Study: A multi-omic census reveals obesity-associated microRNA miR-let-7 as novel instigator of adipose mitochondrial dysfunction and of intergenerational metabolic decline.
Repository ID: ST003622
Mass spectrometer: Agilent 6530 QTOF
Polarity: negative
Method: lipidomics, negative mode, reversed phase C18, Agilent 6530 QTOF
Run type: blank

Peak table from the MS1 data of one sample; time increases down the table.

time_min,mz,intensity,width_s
12.80,915.011,1.6e3,21
12.80,198.041,1.0e3,8
12.80,702.034,9.9e2,6
12.81,157.125,1.3e3,31
12.81,192.963,1.1e3,20
12.82,464.138,1.5e3,13
12.82,769.005,1.4e3,17
12.82,629.021,1.3e3,50
12.82,171.103,1.3e3,14
12.82,793.009,1.1e3,11
12.82,203.105,1.1e3,12
12.82,800.018,1.0e3,12
12.82,630.001,9.6e2,3
12.83,930.985,1.3e3,41
12.83,170.014,1.2e3,9
12.83,155.084,9.4e2,4
12.83,352.216,1.6e3,121
12.83,859.014,1.3e3,46
12.83,622.006,9.8e2,16
12.84,776.616,1.3e3,151
12.84,219.011,1.2e3,9
12.84,239.000,1.1e3,3
12.85,102.937,1.1e3,9
12.85,359.190,1.1e3,9
12.85,1003.024,1.0e3,19
12.85,512.355,9.6e2,16
12.85,171.136,9.3e2,4
12.86,376.101,1.1e3,6
12.86,909.014,1.0e3,28
12.86,294.185,9.9e2,7
12.86,739.019,9.4e2,16
12.87,212.102,1.2e3,13
12.87,1119.016,1.1e3,11
12.88,171.098,1.3e3,5
12.88,401.132,1.3e3,8
12.88,422.995,1.1e3,15
12.88,284.271,1.0e3,10
12.88,745.023,1.4e3,20
12.88,309.183,1.4e3,6
12.88,486.992,1.3e3,49
12.88,353.213,1.0e3,4
12.89,568.996,1.2e3,49
12.89,857.009,1.2e3,3
12.89,1012.987,1.1e3,16
12.89,467.009,9.6e2,6
12.89,984.997,9.5e2,10
12.89,297.088,9.4e2,4
12.90,726.976,9.7e2,26
12.90,192.966,9.5e2,5
12.91,449.017,1.4e3,12
12.91,423.129,1.2e3,14
12.91,157.124,1.2e3,13
12.91,403.123,1.1e3,3
12.91,171.139,1.0e3,4
12.91,523.331,9.1e2,6
12.92,301.010,1.7e3,23
12.92,233.034,1.7e3,17
12.92,997.013,1.4e3,51
12.92,881.023,1.2e3,26
12.92,381.227,1.0e3,5
12.92,1044.038,9.5e2,11
12.93,337.234,1.3e3,12
12.93,303.002,1.3e3,6
12.93,367.022,1.1e3,8
12.93,142.119,1.2e3,4
12.93,169.022,1.2e3,29
12.93,825.008,1.0e3,10
12.93,384.936,9.4e2,7
12.94,171.137,1.2e3,8
12.94,377.089,1.1e3,2
12.94,743.012,1.0e3,12
12.94,384.177,9.4e2,3
12.94,157.084,9.2e2,7
12.95,613.019,1.4e3,7
12.95,636.020,1.4e3,3
12.95,827.019,1.3e3,52
12.95,156.031,1.0e3,11
12.96,269.233,9.8e2,9
12.97,814.995,1.4e3,52
12.97,169.065,1.1e3,4
12.97,644.976,1.1e3,20
12.97,385.003,9.9e2,15
12.98,217.126,1.6e3,4
12.98,375.185,1.4e3,5
12.98,294.181,9.9e2,10
12.98,356.969,1.6e3,37
12.98,363.252,1.1e3,12
12.98,941.013,1.1e3,8
12.98,285.031,1.0e3,6
12.98,384.180,9.9e2,16
12.98,1101.004,9.8e2,15
12.98,594.977,9.8e2,9
12.98,383.011,9.3e2,7
12.98,445.995,9.2e2,4
12.98,1648.983,9.2e2,55
12.99,155.030,1.7e3,19
12.99,212.103,1.2e3,10
12.99,269.244,1.1e3,7
12.99,376.103,1.1e3,22
13.00,657.018,9.2e2,3
